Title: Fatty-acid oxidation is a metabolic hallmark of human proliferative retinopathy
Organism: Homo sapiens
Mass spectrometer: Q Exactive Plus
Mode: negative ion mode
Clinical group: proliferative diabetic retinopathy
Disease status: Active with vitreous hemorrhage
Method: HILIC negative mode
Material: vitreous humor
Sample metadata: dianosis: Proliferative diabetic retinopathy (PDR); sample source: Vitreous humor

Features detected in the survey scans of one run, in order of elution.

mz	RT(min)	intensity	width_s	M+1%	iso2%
100.934	1.39	1.2e6	3	-	-
96.977	1.39	1.8e5	3	-	-
113.055	1.39	1.7e6	5	7	-
151.061	1.39	7.4e5	2	-	-
246.081	1.39	4.5e5	12	18	-
155.947	1.39	1.9e5	6	-	-
209.074	1.39	1.6e5	9	-	-
283.052	1.39	3.7e5	12	-	-
227.067	1.39	2.3e5	6	-	-
112.048	1.40	2.8e5	7	-	-
112.041	1.40	1.8e5	8	-	-
110.036	1.40	1.3e5	3	-	-
276.120	1.40	1.3e5	8	-	-
71.014	1.40	9.7e5	5	-	-
308.074	1.40	3.0e5	12	-	-
305.099	1.40	2.6e5	11	-	-
284.089	1.40	1.9e5	7	30	-
212.095	1.40	1.5e5	2	-	-
83.014	1.41	2.9e5	4	-	-
145.051	1.41	2.3e5	12	-	-
175.051	1.41	1.6e5	3	-	-
155.046	1.41	1.5e5	9	-	-
129.031	1.41	1.6e6	6	-	-
201.035	1.41	4.4e5	15	-	-
253.093	1.41	3.4e5	14	-	-
147.030	1.41	3.2e5	13	-	-
84.009	1.41	3.0e5	13	-	-
175.035	1.41	1.9e5	3	-	-
163.007	1.42	4.5e5	3	-	-
129.019	1.43	3.4e5	3	-	-
166.080	1.43	3.2e5	12	-	-
163.068	1.43	2.5e5	14	-	-
181.010	1.43	1.5e5	11	-	-
175.051	1.43	1.8e5	6	-	-
151.040	1.44	6.2e5	4	6	-
131.035	1.44	6.2e5	8	-	-
163.055	1.44	2.4e5	11	-	-
96.977	1.44	1.2e5	1	-	-
293.055	1.45	1.7e5	5	-	-
83.014	1.45	2.3e5	1	-	-
212.058	1.46	1.4e5	4	-	-
267.046	1.46	1.3e5	2	-	-
71.014	1.46	7.7e5	2	-	-
163.007	1.46	4.9e5	4	-	-
181.018	1.47	2.0e5	8	-	-
233.155	1.48	5.5e5	5	18	-
71.014	1.49	7.8e5	2	-	-
123.012	1.49	1.5e6	3	-	-
257.078	1.49	7.2e5	11	-	-
371.138	1.49	3.1e5	16	-	-
224.027	1.49	2.4e5	13	-	-
212.058	1.49	1.5e5	3	-	-
131.035	1.50	5.7e5	1	-	-
301.005	1.50	3.5e5	14	-	-
258.056	1.50	1.8e5	14	-	-
239.078	1.50	1.8e5	9	-	-
315.021	1.50	1.3e5	4	-	-
113.024	1.50	1.3e6	11	-	-
199.038	1.50	1.2e6	16	-	-
339.112	1.50	5.8e5	17	-	-
353.128	1.50	4.9e5	16	-	-
171.078	1.50	2.3e5	14	-	-
332.074	1.50	1.5e5	3	-	-
129.019	1.50	1.5e5	1	-	-
241.039	1.51	5.1e5	17	-	-
130.944	1.51	3.4e5	4	-	-
285.119	1.51	2.3e5	10	-	-
258.075	1.51	1.8e5	10	-	-
269.054	1.51	1.6e5	9	-	-
328.061	1.51	1.6e5	10	-	-
71.014	1.51	8.1e5	2	-	-
212.089	1.51	4.2e5	27	-	-
321.101	1.51	2.2e5	12	-	-
245.064	1.52	5.4e5	12	-	-
143.035	1.52	3.9e5	4	-	-
209.067	1.53	1.6e6	14	-	-
264.160	1.53	6.9e5	6	17	-
111.020	1.53	6.3e5	3	-	-
165.065	1.53	3.8e5	17	-	-
141.001	1.53	1.5e5	7	-	-
143.021	1.53	1.3e5	13	-	-
265.075	1.54	1.9e5	15	-	-
146.966	1.54	1.5e5	7	-	-
185.043	1.54	4.1e5	14	-	-
222.098	1.56	7.1e5	19	-	-
141.001	1.56	1.8e5	2	-	-
210.070	1.56	1.3e5	12	-	-
76.970	1.56	1.4e6	3	-	-
90.986	1.56	1.2e6	2	-	-
111.020	1.56	1.1e6	2	-	-
212.061	1.56	3.6e5	23	-	-
143.046	1.56	2.6e5	14	-	-
71.014	1.57	1.4e6	4	-	-
163.007	1.57	2.2e5	2	-	-
283.078	1.57	1.9e5	14	-	-
111.020	1.58	1.4e6	1	-	-
76.970	1.58	1.3e6	2	-	-
131.035	1.58	7.2e5	2	-	-
161.046	1.58	6.9e5	5	-	-
143.035	1.58	5.9e5	3	-	-
